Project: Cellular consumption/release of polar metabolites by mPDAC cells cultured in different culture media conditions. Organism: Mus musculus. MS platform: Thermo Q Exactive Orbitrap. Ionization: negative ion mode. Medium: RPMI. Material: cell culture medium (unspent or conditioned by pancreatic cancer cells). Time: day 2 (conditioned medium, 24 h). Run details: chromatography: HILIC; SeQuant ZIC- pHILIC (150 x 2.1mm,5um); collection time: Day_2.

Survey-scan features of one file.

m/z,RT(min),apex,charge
156.068,12.12,2.0e4,-
76.971,12.14,2.0e5,-
221.033,12.14,1.5e5,-
219.564,12.14,8.3e4,2
137.942,12.14,6.8e4,-
115.004,12.14,5.0e4,-
325.187,12.14,3.7e4,-
220.025,12.14,2.4e4,-
94.973,12.14,2.3e4,-
170.084,12.14,1.9e4,-
276.104,12.16,1.1e5,-
167.015,12.16,3.2e4,-
170.993,12.16,2.1e4,-
149.010,12.18,6.0e4,-
80.917,12.18,5.3e4,-
424.008,12.18,3.0e4,-
154.063,12.18,2.5e4,-
122.010,12.20,3.1e4,-
194.942,12.20,2.8e4,-
302.003,12.20,2.1e4,-
99.009,12.20,2.0e4,-
316.890,12.20,1.9e4,-
231.943,12.22,6.6e4,-
90.019,12.22,1.9e4,-
170.998,12.24,1.9e5,-
76.971,12.26,2.0e5,-
474.846,12.26,3.9e4,-
139.977,12.26,2.0e4,-
210.903,12.26,1.9e4,-
254.884,12.28,1.8e5,-
224.918,12.28,5.1e4,-
94.994,12.28,5.1e4,-
115.004,12.28,4.4e4,-
288.911,12.28,4.0e4,-
362.061,12.28,3.1e4,-
214.941,12.28,2.2e4,-
378.883,12.28,2.0e4,-
668.481,12.28,2.0e4,-
298.120,12.30,9.7e4,-
159.527,12.30,3.7e4,-
127.898,12.30,2.2e4,-
396.868,12.30,2.0e4,-
307.153,12.32,7.9e4,-
155.948,12.32,3.0e4,-
212.061,12.34,1.7e5,-
336.901,12.34,1.0e5,-
414.879,12.34,6.4e4,-
137.988,12.34,2.1e4,-
166.976,12.36,2.0e5,-
286.914,12.36,9.4e4,-
78.960,12.36,8.3e4,-
234.923,12.36,6.6e4,-
244.954,12.36,5.6e4,-
168.983,12.36,2.9e4,-
134.974,12.36,2.8e4,-
247.964,12.36,2.0e4,-
240.075,12.38,1.3e5,-
169.987,12.38,7.6e4,-
200.970,12.38,3.1e4,-
147.041,12.41,7.7e4,-
174.963,12.41,5.4e4,-
255.094,12.41,5.2e4,-
203.058,12.41,4.4e4,-
332.862,12.41,3.9e4,-
630.214,12.41,3.5e4,-
192.913,12.41,3.3e4,-
136.008,12.41,2.3e4,-
264.910,12.41,2.1e4,-
340.943,12.41,2.0e4,-
211.933,12.41,1.9e4,-
353.152,12.43,9.5e4,-
350.863,12.43,3.6e4,-
322.932,12.43,2.8e4,-
299.112,12.43,2.7e4,-
143.109,12.43,2.5e4,-
288.013,12.43,2.5e4,-
633.214,12.43,2.1e4,-
631.219,12.45,2.3e5,-
76.971,12.45,2.0e5,-
315.105,12.45,1.6e5,-
411.093,12.45,1.3e5,-
285.124,12.45,1.2e5,-
243.049,12.45,8.4e4,-
653.200,12.45,3.6e4,-
201.975,12.45,3.2e4,-
184.038,12.45,2.4e4,-
115.922,12.45,2.3e4,-
242.105,12.45,2.2e4,-
407.905,12.45,2.2e4,-
292.894,12.47,1.0e5,-
233.926,12.47,8.8e4,-
188.094,12.47,4.9e4,-
320.898,12.47,2.4e4,-
372.869,12.47,1.9e4,-
370.872,12.49,8.6e4,-
485.137,12.49,3.6e4,-
314.603,12.49,2.7e4,-
172.967,12.49,2.2e4,-
172.951,12.51,3.3e4,-
337.901,12.51,3.1e4,-
253.078,12.51,2.4e4,-
489.070,12.51,2.2e4,-
116.960,12.51,2.2e4,-
227.080,12.53,2.1e5,-
235.955,12.53,2.0e5,-
90.995,12.53,1.4e5,-
340.933,12.53,7.9e4,-
330.864,12.53,3.9e4,-
220.938,12.53,2.5e4,-
444.907,12.53,2.4e4,-
485.883,12.53,1.9e4,-
252.886,12.55,1.9e5,-
210.933,12.55,1.8e5,-
264.962,12.55,9.0e4,-
311.904,12.55,8.0e4,-
210.974,12.55,6.6e4,-
313.933,12.55,6.2e4,-
137.942,12.55,5.3e4,-
312.902,12.55,4.7e4,-
115.005,12.55,4.1e4,-
162.961,12.55,3.5e4,-
196.905,12.55,3.3e4,-
371.871,12.55,3.3e4,-
236.955,12.55,2.8e4,-
274.882,12.55,2.3e4,-
262.955,12.57,2.3e5,-
76.971,12.57,2.3e5,-
272.885,12.57,1.2e5,-
288.952,12.57,1.1e5,-
209.936,12.57,4.6e4,-
290.959,12.57,3.4e4,-
335.905,12.57,3.1e4,-
342.940,12.57,3.0e4,-
212.981,12.57,2.6e4,-
293.893,12.57,2.5e4,-
412.095,12.57,2.5e4,-
263.955,12.57,2.3e4,-
189.079,12.57,2.0e4,-
270.105,12.59,2.1e5,-
352.112,12.59,2.0e5,-
195.907,12.59,7.8e4,-
247.059,12.59,7.1e4,-
94.978,12.59,7.0e4,-
158.011,12.59,5.9e4,-
484.883,12.59,5.9e4,-
366.930,12.59,4.6e4,-
534.064,12.59,4.3e4,-
562.861,12.59,3.0e4,-
255.884,12.59,2.5e4,-
172.953,12.59,2.5e4,-
638.118,12.59,2.3e4,-
328.928,12.59,2.3e4,-
406.906,12.61,1.1e5,-
255.086,12.61,1.0e5,-
172.972,12.61,3.8e4,-
456.087,12.61,3.6e4,-
138.021,12.61,2.3e4,-
189.042,12.63,6.3e4,-
273.885,12.63,3.0e4,-
287.955,12.65,2.9e4,-
133.925,12.65,2.1e4,-
236.913,12.65,2.1e4,-
216.983,12.67,1.7e5,-
274.920,12.67,2.2e4,-
426.883,12.69,9.8e4,1
85.030,12.69,5.6e4,-
330.895,12.71,1.6e5,1
253.916,12.71,1.1e5,-
254.913,12.71,9.4e4,-
176.935,12.71,6.8e4,-
97.960,12.71,4.8e4,-
374.902,12.71,4.8e4,-
452.879,12.71,3.1e4,-
408.872,12.71,3.0e4,-
130.023,12.71,2.8e4,-
296.924,12.71,2.4e4,-
196.925,12.73,2.2e5,-
216.911,12.73,1.8e5,-
191.012,12.73,1.6e5,-
118.943,12.73,1.5e5,-
197.030,12.73,1.1e5,-
272.916,12.73,8.5e4,-
456.972,12.73,8.2e4,-
175.938,12.73,7.5e4,-
218.946,12.73,7.1e4,-
260.875,12.73,4.3e4,-
196.933,12.73,4.2e4,-
216.920,12.73,4.0e4,-
192.949,12.73,3.3e4,-
195.928,12.73,2.9e4,-
288.989,12.75,1.8e5,-
300.020,12.75,1.7e5,-
450.952,12.75,1.2e5,-
158.936,12.75,7.1e4,-
90.019,12.75,6.5e4,-
115.004,12.75,4.8e4,-
424.037,12.75,4.6e4,-
449.955,12.75,3.8e4,-
96.964,12.75,3.6e4,-
335.044,12.75,2.8e4,-
